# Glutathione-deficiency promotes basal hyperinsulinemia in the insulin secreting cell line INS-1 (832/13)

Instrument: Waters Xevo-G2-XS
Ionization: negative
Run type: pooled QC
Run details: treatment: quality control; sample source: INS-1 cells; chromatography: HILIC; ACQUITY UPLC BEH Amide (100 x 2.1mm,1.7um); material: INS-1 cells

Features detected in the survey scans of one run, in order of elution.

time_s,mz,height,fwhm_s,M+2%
29,551.299,7.6e3,2,-
30,489.277,9.0e4,2,-
30,396.218,7.6e4,2,-
30,264.067,5.7e4,2,-
30,765.481,4.2e4,2,25
30,833.508,4.2e4,2,-
30,293.179,3.7e4,3,-
30,835.526,3.5e4,2,-
30,94.979,2.5e4,4,-
30,587.345,2.5e4,2,-
30,665.337,2.0e4,1,-
30,154.946,1.9e4,3,-
30,521.269,1.5e4,2,-
30,435.348,1.4e4,1,-
30,537.051,1.3e4,1,-
30,628.324,1.3e4,3,-
30,456.143,1.2e4,1,-
30,497.290,1.2e4,2,-
30,413.219,8.1e3,2,-
30,119.017,7.4e3,2,-
30,573.332,8.7e4,1,-
30,739.467,6.2e4,2,-
30,836.558,3.9e4,1,-
30,207.138,3.3e4,2,-
30,463.034,2.8e4,1,-
30,737.451,2.8e4,2,-
30,476.265,2.7e4,2,-
30,805.480,2.6e4,2,-
30,809.503,2.1e4,2,-
30,447.063,1.9e4,2,-
30,166.040,1.4e4,2,-
30,172.956,1.3e4,3,-
30,319.231,9.6e3,3,-
30,575.333,9.4e3,2,-
30,399.221,8.1e3,5,-
30,598.303,8.1e3,3,-
30,777.447,7.1e3,1,-
30,220.146,6.6e3,2,-
30,135.969,5.5e3,4,-
30,810.545,7.0e4,2,-
30,205.159,6.8e4,2,-
30,373.042,6.1e4,3,-
30,208.097,4.9e4,2,-
30,779.466,4.9e4,1,-
30,445.367,4.4e4,2,-
30,446.373,3.9e4,2,-
30,559.313,3.5e4,3,-
30,659.406,3.3e4,2,-
30,781.472,2.5e4,2,-
30,839.578,1.6e4,1,-
30,871.506,1.4e4,2,-
30,76.969,1.3e4,3,-
30,368.022,1.1e4,1,-
30,644.314,7.7e3,5,-
30,537.270,7.1e3,3,-
30,383.217,6.9e3,3,-
31,728.443,8.6e4,3,-
31,725.428,8.5e4,2,-
31,691.399,6.7e4,3,49
31,373.046,6.5e4,2,-
31,645.389,6.1e4,2,13
31,152.984,5.9e4,1,-
31,709.432,5.3e4,3,-
31,211.133,3.6e4,1,-
31,289.033,3.6e4,1,-
31,461.363,2.9e4,2,-
31,211.007,2.7e4,1,-
31,701.429,2.6e4,2,92
31,392.041,2.3e4,1,-
31,710.434,2.3e4,3,-
31,368.171,2.0e4,1,-
31,357.014,1.7e4,3,-
31,687.411,1.6e4,2,-
31,631.372,1.5e4,3,-
31,386.138,1.3e4,3,-
31,796.524,1.2e4,2,-
31,749.421,1.1e4,2,-
31,91.021,1.0e4,2,-
31,190.999,1.0e4,1,-
31,507.285,7.0e3,2,-
31,346.972,6.3e3,3,-
31,433.014,5.5e3,2,-
31,852.556,7.1e4,2,-
31,181.991,6.6e4,2,-
31,617.359,6.1e4,2,-
31,84.949,5.7e4,3,-
31,372.157,5.6e4,3,-
31,856.588,3.8e4,2,-
31,580.338,2.6e4,2,-
31,361.179,2.4e4,3,-
31,291.198,2.3e4,3,-
31,612.327,1.3e4,3,-
31,235.074,1.0e4,4,-
31,826.542,9.5e4,2,-
31,395.244,8.7e4,3,-
31,158.060,8.6e4,2,-
31,227.038,8.0e4,2,-
31,299.028,5.9e4,3,-
31,802.541,4.8e4,2,-
31,689.414,2.8e4,2,-
31,816.557,2.2e4,3,-
31,603.341,2.2e4,2,-
31,549.527,2.2e4,2,-
31,150.009,1.5e4,4,-
32,396.228,8.3e4,2,-
32,534.487,7.7e4,2,-
32,311.297,6.9e4,3,-
32,359.164,6.0e4,3,-
32,600.360,5.0e4,2,-
32,481.299,3.7e4,2,-
32,507.476,3.7e4,2,-
32,277.182,2.6e4,3,-
32,580.493,2.5e4,2,-
32,357.149,1.7e4,3,-
32,419.353,1.6e4,3,-
32,806.574,1.3e4,2,-
32,363.158,9.7e3,2,-
33,409.405,9.1e4,2,-
33,351.251,6.2e4,2,-
33,625.423,5.3e4,2,-
33,335.153,2.8e4,2,-
33,561.485,2.8e4,1,-
33,733.445,2.2e4,1,-
33,463.376,2.0e4,2,-
33,647.367,1.5e4,1,-
33,490.259,1.4e4,2,-
33,413.198,1.2e4,1,-
33,759.423,5.8e3,2,-
33,365.265,4.4e4,2,-
33,256.525,3.8e4,1,-
33,237.090,3.0e4,4,-
33,206.027,2.3e4,2,-
33,96.959,1.9e4,4,-
33,837.540,1.9e4,2,-
33,295.264,1.9e4,2,-
33,701.498,1.6e4,2,-
33,453.356,1.4e4,2,-
33,459.321,1.2e4,3,-
33,124.990,1.0e4,3,-
33,345.280,9.4e3,2,-
33,581.509,9.3e3,2,-
33,407.177,8.9e3,3,-
33,565.518,8.7e3,2,-
33,929.613,7.6e3,2,-
33,564.506,5.8e3,1,-
33,337.192,9.3e4,2,-
33,325.311,8.9e4,1,-
33,211.096,7.6e4,3,-
33,433.215,4.4e4,1,-
33,167.106,4.2e4,3,-
33,811.525,3.8e4,2,-
33,197.058,3.1e4,1,-
33,319.226,2.9e4,1,-
33,366.171,2.8e4,2,-
33,667.523,1.4e4,3,-
33,453.218,1.2e4,6,-
33,437.248,1.2e4,6,-
33,385.258,1.2e4,2,-
33,495.243,1.1e4,3,-
33,926.591,8.0e3,2,-
33,393.262,7.8e3,2,-
33,605.554,7.2e3,3,-
33,267.234,6.8e3,2,-
33,181.024,6.7e3,2,-
33,557.330,6.7e3,4,-
33,503.328,6.5e3,2,-
34,381.372,8.2e4,2,-
34,132.995,7.8e4,3,-
34,417.268,6.4e4,3,-
34,165.040,6.1e4,1,-
34,511.355,5.7e4,2,-
34,154.063,2.6e4,1,-
34,705.410,2.3e4,2,-
34,797.510,2.2e4,2,-
34,501.312,1.6e4,3,-
34,809.516,1.3e4,2,-
34,467.448,1.0e4,2,-
34,523.471,9.4e3,3,-
34,155.067,7.6e3,2,-
34,374.047,7.3e3,1,-
34,900.578,6.3e3,2,-
34,179.035,6.2e3,1,-
34,571.351,5.3e3,2,-
34,151.111,7.2e4,1,-
34,269.128,4.4e4,2,-
34,327.291,3.6e4,2,-
34,213.186,2.6e4,3,-
34,196.025,2.1e4,1,-
34,439.239,1.9e4,1,-
34,639.478,9.9e3,2,-
34,709.563,8.8e3,3,-
34,339.328,5.4e4,3,-
34,457.248,4.6e4,2,-
34,144.045,4.1e4,2,-
34,489.276,3.6e4,2,-
34,1022.688,2.0e4,2,-
34,353.340,1.6e4,4,-
34,136.015,1.4e4,1,-
34,783.493,1.1e4,2,-
34,565.307,1.1e4,1,-
